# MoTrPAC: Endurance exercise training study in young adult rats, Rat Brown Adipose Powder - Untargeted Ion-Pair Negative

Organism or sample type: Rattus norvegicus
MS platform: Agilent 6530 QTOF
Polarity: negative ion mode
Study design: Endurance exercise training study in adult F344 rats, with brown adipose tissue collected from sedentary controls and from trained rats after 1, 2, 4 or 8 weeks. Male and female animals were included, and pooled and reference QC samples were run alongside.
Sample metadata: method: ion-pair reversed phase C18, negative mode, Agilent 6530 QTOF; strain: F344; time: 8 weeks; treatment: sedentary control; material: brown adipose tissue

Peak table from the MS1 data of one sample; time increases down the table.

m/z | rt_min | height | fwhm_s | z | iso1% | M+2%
668.100 | 5.70 | 6.8e3 | 5 | 1 | 31 | -
112.988 | 5.70 | 6.8e3 | 6 | - | - | -
312.095 | 5.70 | 6.1e3 | 5 | - | - | -
397.033 | 5.70 | 5.5e3 | 8 | - | - | -
593.032 | 5.70 | 5.3e3 | 6 | - | - | -
99.926 | 5.70 | 5.2e3 | 17 | - | - | -
115.921 | 5.70 | 4.6e3 | 15 | - | - | -
304.064 | 5.70 | 4.6e3 | 6 | - | - | -
597.033 | 5.70 | 4.4e3 | 7 | 1 | 37 | -
525.045 | 5.70 | 4.4e3 | 5 | 1 | 37 | -
669.017 | 5.70 | 4.3e3 | 6 | - | - | -
575.020 | 5.70 | 4.2e3 | 8 | - | - | -
782.096 | 5.70 | 3.9e3 | 4 | - | - | -
462.032 | 5.70 | 3.7e3 | 6 | - | - | -
424.079 | 5.70 | 3.6e3 | 6 | - | - | -
436.942 | 5.70 | 3.5e3 | 11 | - | - | -
762.060 | 5.70 | 3.3e3 | 6 | - | - | -
417.949 | 5.70 | 3.3e3 | 7 | - | - | -
744.087 | 5.70 | 3.3e3 | 5 | - | - | -
509.032 | 5.70 | 3.1e3 | 6 | - | - | -
449.975 | 5.70 | 3.1e3 | 8 | - | - | -
686.024 | 5.70 | 3.0e3 | 5 | - | - | -
671.109 | 5.70 | 3.0e3 | 5 | - | - | -
146.046 | 5.70 | 2.9e3 | 9 | - | - | -
445.978 | 5.70 | 2.9e3 | 7 | - | - | -
584.102 | 5.70 | 2.9e3 | 4 | - | - | -
350.014 | 5.70 | 2.8e3 | 4 | - | - | -
563.035 | 5.70 | 2.7e3 | 7 | - | - | -
111.009 | 5.70 | 2.6e3 | 4 | - | - | -
270.978 | 5.70 | 2.4e3 | 8 | - | - | -
591.970 | 5.70 | 2.4e3 | 6 | - | - | -
369.009 | 5.70 | 2.3e3 | 5 | - | - | -
348.092 | 5.70 | 2.3e3 | 4 | - | - | -
124.008 | 5.70 | 2.3e3 | 6 | - | - | -
57.036 | 5.70 | 2.3e3 | 4 | - | - | -
331.000 | 5.70 | 2.2e3 | 10 | - | - | -
675.032 | 5.70 | 2.1e3 | 5 | - | - | -
557.996 | 5.70 | 2.1e3 | 5 | - | - | -
603.050 | 5.70 | 2.0e3 | 6 | - | - | -
399.029 | 5.72 | 1.0e4 | 8 | 1 | 20 | -
496.026 | 5.72 | 9.1e3 | 7 | - | - | -
521.046 | 5.72 | 8.2e3 | 7 | 1 | 34 | -
359.012 | 5.72 | 4.1e3 | 7 | - | - | -
135.030 | 5.72 | 3.7e3 | 9 | - | - | -
437.047 | 5.72 | 3.4e3 | 8 | - | - | -
552.981 | 5.72 | 3.3e3 | 10 | - | - | -
317.969 | 5.72 | 2.9e3 | 8 | - | - | -
478.948 | 5.72 | 2.4e3 | 7 | - | - | -
357.986 | 5.72 | 2.4e3 | 6 | - | - | -
639.016 | 5.72 | 2.4e3 | 7 | - | - | -
481.031 | 5.73 | 3.4e3 | 6 | 1 | 29 | -
374.992 | 5.73 | 2.8e3 | 19 | - | - | -
399.939 | 5.73 | 2.5e3 | 5 | - | - | -
352.981 | 5.73 | 2.3e3 | 8 | - | - | -
538.017 | 5.73 | 2.3e3 | 5 | - | - | -
546.035 | 5.73 | 2.1e3 | 7 | - | - | -
414.996 | 5.75 | 2.5e3 | 10 | - | - | -
359.983 | 5.75 | 2.0e3 | 9 | - | - | -
471.105 | 5.77 | 3.0e3 | 7 | - | - | -
531.127 | 5.77 | 2.2e3 | 4 | - | - | -
540.019 | 5.77 | 2.2e3 | 8 | - | - | -
491.963 | 5.78 | 2.2e3 | 15 | - | - | -
529.925 | 5.78 | 2.1e3 | 8 | - | - | -
462.925 | 5.78 | 2.0e3 | 8 | - | - | -
422.999 | 5.78 | 2.0e3 | 12 | - | - | -
413.985 | 5.78 | 2.0e3 | 3 | - | - | -
201.958 | 5.80 | 2.8e3 | 7 | - | - | -
292.992 | 5.80 | 2.1e3 | 17 | - | - | -
367.914 | 5.82 | 2.3e3 | 6 | - | - | -
119.036 | 5.85 | 5.0e3 | 6 | - | - | -
321.964 | 5.85 | 2.5e3 | 7 | - | - | -
211.960 | 5.87 | 2.1e3 | 10 | - | - | -
102.977 | 5.88 | 6.2e3 | 11 | - | - | -
500.127 | 5.88 | 2.4e3 | 7 | - | - | -
308.100 | 5.90 | 6.1e3 | 6 | - | - | -
344.970 | 5.90 | 6.0e3 | 3 | - | - | -
591.178 | 5.90 | 3.3e3 | 4 | - | - | -
134.896 | 5.90 | 2.7e3 | 4 | - | - | -
419.966 | 5.92 | 7.7e3 | 3 | - | - | -
87.010 | 5.92 | 6.6e3 | 6 | - | - | -
185.014 | 5.92 | 2.7e3 | 5 | - | - | -
391.970 | 5.92 | 2.1e3 | 6 | - | - | -
163.026 | 5.93 | 9.8e3 | 6 | - | - | -
888.632 | 5.93 | 9.7e3 | 4 | - | - | -
790.655 | 5.93 | 7.4e3 | 3 | - | - | -
129.021 | 5.93 | 7.3e3 | 9 | - | - | -
759.725 | 5.93 | 6.8e3 | 5 | - | - | -
209.032 | 5.93 | 6.6e3 | 9 | 1 | 15 | -
316.036 | 5.93 | 6.2e3 | 5 | - | - | -
857.702 | 5.93 | 5.3e3 | 5 | - | - | -
196.897 | 5.93 | 4.0e3 | 3 | - | - | -
637.772 | 5.93 | 2.6e3 | 4 | - | - | -
462.980 | 5.93 | 2.5e3 | 4 | - | - | -
560.957 | 5.93 | 2.4e3 | 5 | - | - | -
406.077 | 5.93 | 2.4e3 | 4 | - | - | -
103.005 | 5.93 | 2.2e3 | 6 | - | - | -
383.047 | 5.93 | 2.2e3 | 8 | - | - | -
401.059 | 5.93 | 2.2e3 | 6 | - | - | -
680.046 | 5.95 | 6.2e3 | 5 | 1 | 16 | -
737.742 | 5.95 | 3.7e3 | 5 | - | - | -
586.856 | 5.95 | 3.7e3 | 4 | - | - | -
343.020 | 5.95 | 3.4e3 | 8 | - | - | -
57.036 | 5.95 | 3.2e3 | 5 | - | - | -
276.863 | 5.95 | 2.0e3 | 4 | - | - | -
488.878 | 5.97 | 9.5e3 | 5 | - | - | -
446.821 | 5.97 | 6.8e3 | 6 | - | - | -
618.163 | 5.97 | 6.7e3 | 5 | 1 | 19 | -
716.140 | 5.97 | 5.4e3 | 4 | - | - | -
544.798 | 5.97 | 5.1e3 | 6 | - | - | -
590.096 | 5.97 | 3.9e3 | 4 | - | - | -
101.026 | 5.97 | 3.1e3 | 6 | - | - | -
642.773 | 5.97 | 2.3e3 | 7 | - | - | -
546.794 | 5.97 | 2.1e3 | 5 | - | - | -
842.737 | 5.98 | 8.9e3 | 5 | - | - | -
728.796 | 5.98 | 6.2e3 | 5 | - | - | -
1017.969 | 5.98 | 5.4e3 | 5 | 1 | 28 | -
510.860 | 5.98 | 4.6e3 | 5 | - | - | -
860.709 | 5.98 | 4.2e3 | 4 | - | - | -
664.756 | 5.98 | 4.1e3 | 5 | - | - | -
800.004 | 5.98 | 4.1e3 | 7 | - | - | -
198.919 | 5.98 | 3.8e3 | 9 | - | - | -
836.098 | 5.98 | 3.6e3 | 5 | - | - | -
346.297 | 5.98 | 3.6e3 | 5 | - | - | -
980.667 | 5.98 | 3.1e3 | 5 | - | - | -
448.816 | 5.98 | 2.9e3 | 6 | - | - | -
330.873 | 5.98 | 2.8e3 | 11 | - | - | -
934.074 | 5.98 | 2.3e3 | 5 | - | - | -
320.827 | 5.98 | 2.3e3 | 4 | - | - | -
974.653 | 5.98 | 2.2e3 | 5 | - | - | -
642.125 | 5.98 | 2.1e3 | 4 | - | - | -
862.706 | 5.98 | 2.0e3 | 5 | - | - | -
422.208 | 5.98 | 2.0e3 | 4 | - | - | -
428.849 | 6.00 | 8.3e3 | 8 | - | - | -
646.783 | 6.00 | 7.3e3 | 8 | - | - | -
434.865 | 6.00 | 6.1e3 | 9 | - | - | -
762.733 | 6.00 | 5.7e3 | 5 | - | - | -
611.145 | 6.00 | 5.7e3 | 14 | 1 | 31 | -
336.888 | 6.00 | 3.6e3 | 9 | - | - | -
882.691 | 6.00 | 3.5e3 | 5 | - | - | -
962.696 | 6.00 | 3.5e3 | 6 | - | - | -
848.753 | 6.00 | 3.2e3 | 7 | - | - | -
322.827 | 6.00 | 3.0e3 | 5 | - | - | -
956.678 | 6.00 | 2.7e3 | 7 | - | - | -
764.730 | 6.00 | 2.6e3 | 5 | - | - | -
858.703 | 6.00 | 2.1e3 | 7 | - | - | -
566.778 | 6.00 | 2.1e3 | 5 | - | - | -
388.066 | 6.02 | 3.1e3 | 5 | - | - | -
290.089 | 6.02 | 2.8e3 | 6 | - | - | -
750.777 | 6.03 | 5.7e3 | 7 | - | - | -
864.719 | 6.03 | 5.5e3 | 6 | - | - | -
652.800 | 6.03 | 5.0e3 | 8 | - | - | -
456.011 | 6.05 | 7.9e3 | 13 | 1 | 43 | 71
99.926 | 6.05 | 4.8e3 | 10 | - | - | -
766.742 | 6.05 | 3.0e3 | 8 | - | - | -
548.807 | 6.05 | 3.0e3 | 8 | - | - | -
554.823 | 6.05 | 2.8e3 | 8 | - | - | -
450.830 | 6.05 | 2.3e3 | 10 | - | - | -
132.900 | 6.07 | 8.6e3 | 14 | - | - | -
153.869 | 6.07 | 4.9e3 | 18 | - | - | -
137.892 | 6.08 | 6.2e3 | 15 | - | - | -
956.975 | 6.08 | 4.4e3 | 21 | - | - | -
403.944 | 6.10 | 2.3e3 | 14 | 1 | 24 | -
957.970 | 6.12 | 6.8e3 | 22 | 1 | 27 | -
270.797 | 6.12 | 2.2e3 | 13 | - | - | -
155.866 | 6.13 | 3.4e3 | 17 | - | - | -
436.944 | 6.15 | 3.9e3 | 16 | 1 | 29 | 83
72.944 | 6.17 | 6.9e3 | 18 | - | - | -
70.947 | 6.23 | 1.0e4 | 18 | - | - | -
59.014 | 6.30 | 3.5e3 | 6 | - | - | -
299.006 | 6.30 | 3.1e3 | 5 | - | - | -
217.003 | 6.32 | 5.5e3 | 5 | - | - | -
96.970 | 6.32 | 2.4e3 | 4 | - | - | -
316.980 | 6.33 | 3.1e3 | 5 | - | - | -
359.027 | 6.33 | 3.1e3 | 3 | - | - | -
639.010 | 6.33 | 2.8e3 | 5 | - | - | -
356.998 | 6.33 | 2.3e3 | 7 | - | - | -
371.035 | 6.35 | 5.9e3 | 18 | 1 | 14 | -
541.034 | 6.35 | 3.4e3 | 5 | - | - | -
801.063 | 6.35 | 2.1e3 | 4 | - | - | -
477.034 | 6.37 | 2.6e3 | 7 | - | - | -
128.036 | 6.42 | 8.9e3 | 5 | - | - | -
406.318 | 6.42 | 3.6e3 | 9 | 1 | 21 | -
310.045 | 6.42 | 2.9e3 | 9 | - | - | -
370.224 | 6.42 | 2.5e3 | 8 | 1 | 15 | -
313.052 | 6.43 | 1.0e4 | 9 | 1 | 12 | -
425.067 | 6.43 | 4.6e3 | 6 | - | - | -
325.008 | 6.43 | 3.1e3 | 9 | - | - | -
389.038 | 6.45 | 7.9e3 | 6 | 1 | 18 | -
277.024 | 6.45 | 7.8e3 | 7 | 1 | 15 | -
346.990 | 6.45 | 6.2e3 | 6 | 1 | 10 | -
531.062 | 6.45 | 3.7e3 | 6 | 1 | 28 | -
240.049 | 6.45 | 3.4e3 | 6 | - | - | -
395.054 | 6.45 | 3.2e3 | 4 | - | - | -
501.052 | 6.45 | 3.1e3 | 6 | - | - | -
437.022 | 6.45 | 3.1e3 | 7 | 1 | 32 | 38
346.049 | 6.45 | 2.8e3 | 6 | - | - | -
204.048 | 6.45 | 2.5e3 | 7 | - | - | -
471.041 | 6.45 | 2.4e3 | 6 | - | - | -
458.060 | 6.45 | 2.3e3 | 4 | - | - | -
283.041 | 6.45 | 2.0e3 | 5 | - | - | -
359.028 | 6.47 | 6.2e3 | 6 | - | - | -
426.995 | 6.47 | 4.3e3 | 6 | - | - | -
314.981 | 6.47 | 3.3e3 | 6 | - | - | -
320.996 | 6.47 | 3.1e3 | 6 | - | - | -
441.030 | 6.47 | 2.9e3 | 10 | - | - | -
448.977 | 6.47 | 2.6e3 | 6 | - | - | -
459.004 | 6.47 | 2.5e3 | 5 | - | - | -
247.014 | 6.48 | 8.4e3 | 11 | - | - | -
171.028 | 6.48 | 5.6e3 | 9 | - | - | -
316.979 | 6.48 | 5.5e3 | 16 | - | - | -
336.964 | 6.48 | 2.5e3 | 8 | - | - | -
208.983 | 6.48 | 2.5e3 | 5 | - | - | -
342.978 | 6.48 | 2.4e3 | 7 | - | - | -
535.010 | 6.48 | 2.3e3 | 13 | - | - | -
365.045 | 6.48 | 2.0e3 | 8 | - | - | -
329.017 | 6.50 | 6.6e3 | 10 | 1 | 17 | -
204.965 | 6.50 | 5.0e3 | 9 | - | - | -
411.020 | 6.50 | 4.5e3 | 9 | - | - | -
286.969 | 6.50 | 3.9e3 | 9 | - | - | -
371.005 | 6.50 | 3.5e3 | 6 | - | - | -
444.960 | 6.50 | 2.5e3 | 11 | - | - | -
450.975 | 6.50 | 2.1e3 | 9 | - | - | -
335.033 | 6.50 | 2.0e3 | 14 | - | - | -
405.002 | 6.50 | 2.0e3 | 9 | - | - | -
368.971 | 6.52 | 3.3e3 | 11 | - | - | -
287.051 | 6.52 | 3.0e3 | 6 | - | - | -
206.961 | 6.52 | 2.9e3 | 10 | - | - | -
528.994 | 6.52 | 2.3e3 | 13 | - | - | -
318.975 | 6.52 | 2.3e3 | 14 | - | - | -
470.959 | 6.52 | 2.2e3 | 6 | - | - | -
288.965 | 6.52 | 2.0e3 | 9 | - | - | -
229.012 | 6.53 | 7.4e3 | 7 | - | - | -
341.024 | 6.53 | 7.1e3 | 12 | - | - | -
348.971 | 6.53 | 4.0e3 | 7 | - | - | -
459.029 | 6.53 | 2.5e3 | 8 | - | - | -
476.952 | 6.53 | 2.1e3 | 6 | - | - | -
436.945 | 6.53 | 2.0e3 | 15 | - | - | -
59.015 | 6.55 | 7.9e3 | 15 | - | - | -
340.994 | 6.55 | 5.4e3 | 11 | - | - | -
463.012 | 6.55 | 3.6e3 | 5 | - | - | -
453.009 | 6.55 | 3.2e3 | 8 | - | - | -
264.903 | 6.55 | 2.1e3 | 8 | - | - | -
276.941 | 6.57 | 7.0e3 | 13 | - | - | -
505.000 | 6.57 | 5.3e3 | 12 | - | - | -
311.014 | 6.57 | 5.1e3 | 7 | - | - | -
388.957 | 6.57 | 5.1e3 | 7 | 1 | 27 | -
358.946 | 6.57 | 5.0e3 | 14 | - | - | -
236.971 | 6.57 | 4.3e3 | 20 | - | - | -
282.958 | 6.57 | 4.1e3 | 11 | - | - | -
519.054 | 6.57 | 3.3e3 | 9 | - | - | -
306.952 | 6.57 | 2.7e3 | 10 | - | - | -
490.993 | 6.57 | 2.6e3 | 6 | - | - | -
579.072 | 6.57 | 2.3e3 | 6 | - | - | -
326.985 | 6.57 | 2.3e3 | 7 | - | - | -
541.032 | 6.57 | 2.1e3 | 8 | - | - | -
408.991 | 6.58 | 5.1e3 | 8 | - | - | -
555.085 | 6.58 | 4.5e3 | 6 | - | - | -
385.001 | 6.58 | 4.4e3 | 7 | - | - | -
387.023 | 6.58 | 4.2e3 | 11 | - | - | -
498.986 | 6.58 | 4.0e3 | 7 | - | - | -
1037.933 | 6.58 | 3.4e3 | 23 | - | - | -
445.010 | 6.58 | 3.3e3 | 12 | - | - | -
287.024 | 6.58 | 3.1e3 | 7 | - | - | -
401.045 | 6.58 | 3.0e3 | 5 | - | - | -
442.963 | 6.58 | 2.9e3 | 8 | - | - | -
440.958 | 6.58 | 2.9e3 | 7 | - | - | -
577.064 | 6.58 | 2.8e3 | 6 | - | - | -
392.965 | 6.58 | 2.8e3 | 14 | - | - | -
495.060 | 6.58 | 2.8e3 | 4 | - | - | -
377.056 | 6.58 | 2.6e3 | 7 | - | - | -
434.947 | 6.58 | 2.5e3 | 15 | - | - | -
236.948 | 6.58 | 2.4e3 | 9 | - | - | -
475.019 | 6.58 | 2.3e3 | 6 | - | - | -
234.976 | 6.60 | 9.9e3 | 19 | - | - | -
364.968 | 6.60 | 4.0e3 | 8 | - | - | -
531.092 | 6.60 | 3.6e3 | 7 | - | - | -
200.955 | 6.60 | 3.0e3 | 8 | - | - | -
378.979 | 6.60 | 3.0e3 | 14 | - | - | -
400.974 | 6.60 | 2.9e3 | 14 | - | - | -
549.114 | 6.60 | 2.4e3 | 5 | - | - | -
553.076 | 6.60 | 2.4e3 | 4 | - | - | -
522.959 | 6.60 | 2.3e3 | 9 | - | - | -
491.113 | 6.62 | 5.1e3 | 5 | - | - | -
525.077 | 6.62 | 5.0e3 | 7 | 1 | 29 | -
399.025 | 6.62 | 3.8e3 | 9 | - | - | -
315.097 | 6.62 | 3.7e3 | 6 | - | - | -
99.926 | 6.62 | 3.6e3 | 17 | - | - | -
1051.948 | 6.62 | 3.0e3 | 24 | - | - | -
391.082 | 6.62 | 2.5e3 | 4 | - | - | -
485.093 | 6.62 | 2.3e3 | 6 | - | - | -
587.008 | 6.62 | 2.2e3 | 8 | - | - | -
429.155 | 6.63 | 6.2e3 | 5 | - | - | -
92.929 | 6.63 | 6.0e3 | 7 | - | - | -
261.041 | 6.63 | 5.9e3 | 6 | - | - | -
323.041 | 6.63 | 4.9e3 | 7 | - | - | -
367.089 | 6.63 | 4.8e3 | 6 | - | - | -
382.993 | 6.63 | 4.5e3 | 7 | - | - | -
445.070 | 6.63 | 4.5e3 | 6 | - | - | -
431.150 | 6.63 | 4.4e3 | 4 | - | - | -
407.173 | 6.63 | 4.1e3 | 5 | - | - | -
379.044 | 6.63 | 4.0e3 | 8 | - | - | -
94.926 | 6.63 | 3.9e3 | 7 | - | - | -
507.134 | 6.63 | 3.5e3 | 4 | - | - | -
421.014 | 6.63 | 3.4e3 | 5 | - | - | -
225.065 | 6.63 | 3.3e3 | 6 | - | - | -
347.046 | 6.63 | 3.2e3 | 8 | - | - | -
409.167 | 6.63 | 2.9e3 | 4 | - | - | -
321.018 | 6.63 | 2.7e3 | 5 | - | - | -
543.049 | 6.63 | 2.4e3 | 7 | - | - | -
365.070 | 6.63 | 2.3e3 | 5 | - | - | -
501.060 | 6.63 | 2.1e3 | 7 | - | - | -
427.028 | 6.63 | 2.0e3 | 8 | - | - | -
381.010 | 6.65 | 8.8e3 | 12 | - | - | -
423.000 | 6.65 | 7.3e3 | 13 | 1 | 15 | -
146.983 | 6.65 | 4.8e3 | 5 | - | - | -
346.297 | 6.65 | 4.3e3 | 15 | - | - | -
505.140 | 6.65 | 4.2e3 | 5 | - | - | -
305.024 | 6.65 | 4.1e3 | 12 | - | - | -
307.068 | 6.65 | 4.1e3 | 6 | - | - | -
374.992 | 6.65 | 4.1e3 | 15 | - | - | -
263.038 | 6.65 | 3.7e3 | 6 | - | - | -
461.047 | 6.65 | 3.5e3 | 12 | - | - | -
449.091 | 6.65 | 3.3e3 | 6 | - | - | -
347.013 | 6.65 | 3.3e3 | 4 | - | - | -
416.979 | 6.65 | 3.1e3 | 14 | - | - | -
301.055 | 6.65 | 3.1e3 | 5 | - | - | -
115.921 | 6.65 | 2.9e3 | 12 | - | - | -
383.052 | 6.65 | 2.5e3 | 5 | - | - | -
310.203 | 6.65 | 2.2e3 | 15 | - | - | -
419.029 | 6.65 | 2.2e3 | 5 | - | - | -
119.947 | 6.65 | 2.1e3 | 4 | - | - | -
587.143 | 6.65 | 2.1e3 | 5 | - | - | -
398.982 | 6.67 | 5.9e3 | 14 | - | - | -
132.924 | 6.67 | 5.0e3 | 14 | - | - | -
480.986 | 6.67 | 4.0e3 | 12 | - | - | -
474.969 | 6.67 | 2.9e3 | 14 | - | - | -
100.934 | 6.67 | 2.7e3 | 13 | - | - | -
516.954 | 6.67 | 2.7e3 | 13 | - | - | -
216.854 | 6.67 | 2.5e3 | 12 | - | - | -
469.024 | 6.67 | 2.4e3 | 4 | - | - | -
356.996 | 6.68 | 5.3e3 | 5 | - | - | -
981.019 | 6.68 | 4.0e3 | 87 | 1 | 37 | -
457.052 | 6.68 | 2.7e3 | 5 | - | - | -
556.972 | 6.68 | 2.6e3 | 15 | - | - | -
484.958 | 6.70 | 9.7e3 | 5 | - | - | -
274.992 | 6.70 | 7.3e3 | 5 | - | - | -
432.982 | 6.70 | 6.2e3 | 4 | - | - | -
397.080 | 6.70 | 5.7e3 | 4 | - | - | -
335.013 | 6.70 | 5.3e3 | 4 | - | - | -
283.021 | 6.70 | 4.3e3 | 3 | - | - | -
408.967 | 6.70 | 3.2e3 | 4 | - | - | -
455.082 | 6.70 | 2.5e3 | 6 | - | - | -
566.960 | 6.70 | 2.4e3 | 7 | - | - | -
366.953 | 6.70 | 2.2e3 | 5 | - | - | -
228.965 | 6.70 | 2.1e3 | 3 | - | - | -
560.953 | 6.70 | 2.0e3 | 10 | - | - | -
268.978 | 6.72 | 8.8e3 | 10 | - | - | -
328.996 | 6.72 | 7.3e3 | 10 | - | - | -
656.973 | 6.72 | 6.7e3 | 5 | - | - | -
940.972 | 6.72 | 6.0e3 | 9 | - | - | -
752.995 | 6.72 | 5.8e3 | 11 | - | - | -
437.057 | 6.72 | 4.6e3 | 5 | - | - | -
1119.000 | 6.72 | 4.5e3 | 8 | - | - | -
844.954 | 6.72 | 3.7e3 | 9 | - | - | -
580.984 | 6.72 | 3.5e3 | 10 | - | - | -
650.959 | 6.72 | 3.2e3 | 10 | - | - | -
447.007 | 6.72 | 3.2e3 | 4 | - | - | -
672.940 | 6.72 | 3.1e3 | 5 | - | - | -
958.949 | 6.72 | 2.4e3 | 9 | - | - | -
403.041 | 6.72 | 2.4e3 | 4 | - | - | -
485.020 | 6.72 | 2.2e3 | 9 | - | - | -
746.978 | 6.73 | 9.9e3 | 9 | 1 | 20 | 12
828.988 | 6.73 | 8.6e3 | 8 | - | - | -
431.036 | 6.73 | 6.9e3 | 6 | - | - | -
1016.968 | 6.73 | 6.4e3 | 7 | - | - | -
574.964 | 6.73 | 6.0e3 | 8 | - | - | -
1022.984 | 6.73 | 5.3e3 | 8 | 1 | 20 | 27
822.972 | 6.73 | 4.7e3 | 7 | - | - | -
178.884 | 6.73 | 3.3e3 | 10 | - | - | -
1034.941 | 6.73 | 2.7e3 | 6 | - | - | -
1134.970 | 6.73 | 2.7e3 | 9 | - | - | -
625.035 | 6.73 | 2.6e3 | 11 | - | - | -
634.992 | 6.75 | 1.0e4 | 7 | 1 | 13 | 10
286.948 | 6.75 | 8.6e3 | 8 | 1 | 14 | 50
936.963 | 6.75 | 7.1e3 | 7 | 1 | 25 | -
1083.987 | 6.75 | 6.5e3 | 5 | - | - | -
994.985 | 6.75 | 5.6e3 | 6 | - | - | -
1188.981 | 6.75 | 5.5e3 | 7 | - | - | -
400.937 | 6.75 | 5.4e3 | 7 | - | - | -
467.901 | 6.75 | 4.7e3 | 5 | - | - | -
1194.996 | 6.75 | 4.6e3 | 6 | 1 | 49 | 36
881.040 | 6.75 | 3.8e3 | 5 | - | - | -
640.913 | 6.75 | 3.6e3 | 4 | 1 | 51 | 102
458.962 | 6.75 | 3.3e3 | 6 | - | - | -
380.974 | 6.75 | 3.0e3 | 6 | - | - | -
840.946 | 6.75 | 2.5e3 | 5 | - | - | -
472.904 | 6.75 | 2.5e3 | 5 | - | - | -
272.954 | 6.75 | 2.3e3 | 7 | - | - | -
639.915 | 6.75 | 2.3e3 | 5 | - | - | -
1072.211 | 6.75 | 2.2e3 | 4 | 1 | 39 | -
